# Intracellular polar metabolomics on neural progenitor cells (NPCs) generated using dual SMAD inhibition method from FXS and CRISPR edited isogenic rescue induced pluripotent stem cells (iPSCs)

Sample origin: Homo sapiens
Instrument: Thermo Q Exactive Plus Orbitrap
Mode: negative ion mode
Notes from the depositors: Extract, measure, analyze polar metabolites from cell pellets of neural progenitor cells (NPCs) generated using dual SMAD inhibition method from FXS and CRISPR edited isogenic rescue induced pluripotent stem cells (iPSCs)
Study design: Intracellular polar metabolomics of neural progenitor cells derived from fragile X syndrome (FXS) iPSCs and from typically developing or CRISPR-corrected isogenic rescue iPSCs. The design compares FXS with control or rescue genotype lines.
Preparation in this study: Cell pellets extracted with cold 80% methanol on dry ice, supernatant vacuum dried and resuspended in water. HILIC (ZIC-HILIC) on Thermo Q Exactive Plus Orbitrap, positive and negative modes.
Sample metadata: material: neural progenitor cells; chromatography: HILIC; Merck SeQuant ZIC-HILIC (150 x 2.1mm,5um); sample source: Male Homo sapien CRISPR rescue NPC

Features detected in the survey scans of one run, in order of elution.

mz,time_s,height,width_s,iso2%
172.051,8,8.7e4,9,-
175.025,8,6.8e4,7,-
157.086,9,6.6e4,6,-
145.061,11,7.8e4,27,-
123.901,12,6.3e4,6,-
167.034,14,6.7e4,7,-
149.054,18,7.2e4,7,-
201.089,22,8.7e4,19,-
123.066,22,8.4e4,17,-
220.084,22,7.4e4,15,-
141.029,22,7.1e4,10,-
218.104,24,7.8e4,26,-
217.073,24,7.3e4,14,-
135.038,24,7.3e4,25,-
235.953,25,8.5e4,9,-
170.081,25,8.1e4,55,-
158.035,27,1.5e5,23,-
155.035,27,1.5e5,16,-
189.041,27,1.0e5,52,-
172.051,27,9.9e4,10,-
170.046,27,8.5e4,37,-
187.098,27,6.6e4,14,-
124.014,27,6.6e4,6,-
94.003,28,2.9e5,12,-
76.003,28,2.8e5,14,-
100.998,28,1.7e5,6,-
108.032,28,1.3e5,10,-
115.014,28,1.2e5,13,-
137.046,28,1.2e5,19,-
119.043,28,9.3e4,14,-
134.017,28,9.1e4,37,-
158.054,28,8.7e4,20,-
149.082,28,8.5e4,14,-
125.071,28,8.4e4,16,-
138.055,28,8.2e4,27,-
215.093,28,8.1e4,13,-
187.073,28,8.0e4,13,-
181.051,28,7.9e4,12,-
144.019,28,7.7e4,13,-
164.065,28,7.7e4,10,-
154.061,28,7.5e4,14,-
149.054,28,7.5e4,13,-
139.061,28,7.2e4,6,-
207.088,28,7.0e4,13,-
122.054,28,6.7e4,12,-
123.030,28,6.7e4,10,-
139.014,28,6.6e4,13,-
154.050,28,6.3e4,14,-
118.021,35,7.0e4,7,-
164.034,35,6.3e4,23,-
123.901,37,7.7e4,17,-
181.050,38,7.3e4,6,-
204.052,38,7.2e4,25,-
180.077,38,7.2e4,7,-
116.958,38,6.7e4,12,-
197.092,38,6.7e4,19,-
167.034,38,6.3e4,14,-
149.993,40,7.2e4,7,-
103.002,41,6.9e4,16,-
134.972,41,6.5e4,25,-
190.061,43,7.4e4,23,-
150.055,43,6.6e4,14,-
188.038,44,9.0e4,19,-
187.073,44,7.0e4,7,-
73.016,48,8.1e4,16,-
215.093,48,6.6e4,7,-
172.051,48,6.6e4,26,-
107.037,50,2.1e5,7,-
100.998,50,1.3e5,9,-
165.041,50,1.0e5,26,-
132.038,50,1.0e5,9,-
158.054,50,1.0e5,16,-
204.052,50,9.8e4,9,-
141.029,50,9.1e4,10,-
137.046,50,9.1e4,12,-
231.100,50,8.5e4,6,-
121.059,50,8.0e4,12,-
217.072,50,7.9e4,20,-
92.013,50,7.8e4,6,-
149.993,50,6.6e4,7,-
94.971,50,6.6e4,9,-
152.038,53,9.4e4,12,-
179.034,53,7.6e4,42,-
178.072,54,8.0e4,22,-
116.958,54,6.3e4,12,-
118.926,55,7.6e4,30,-
197.092,55,6.6e4,17,-
139.039,57,8.3e4,56,-
140.045,58,1.7e5,16,-
84.019,58,1.5e5,17,-
150.041,58,1.3e5,95,-
100.003,58,1.3e5,42,-
94.040,58,1.2e5,13,-
201.089,58,1.2e5,6,-
76.987,58,1.2e5,6,-
79.029,58,1.2e5,14,-
95.060,58,1.0e5,75,-
180.077,58,9.4e4,19,-
93.044,58,8.7e4,13,-
121.003,58,8.1e4,13,-
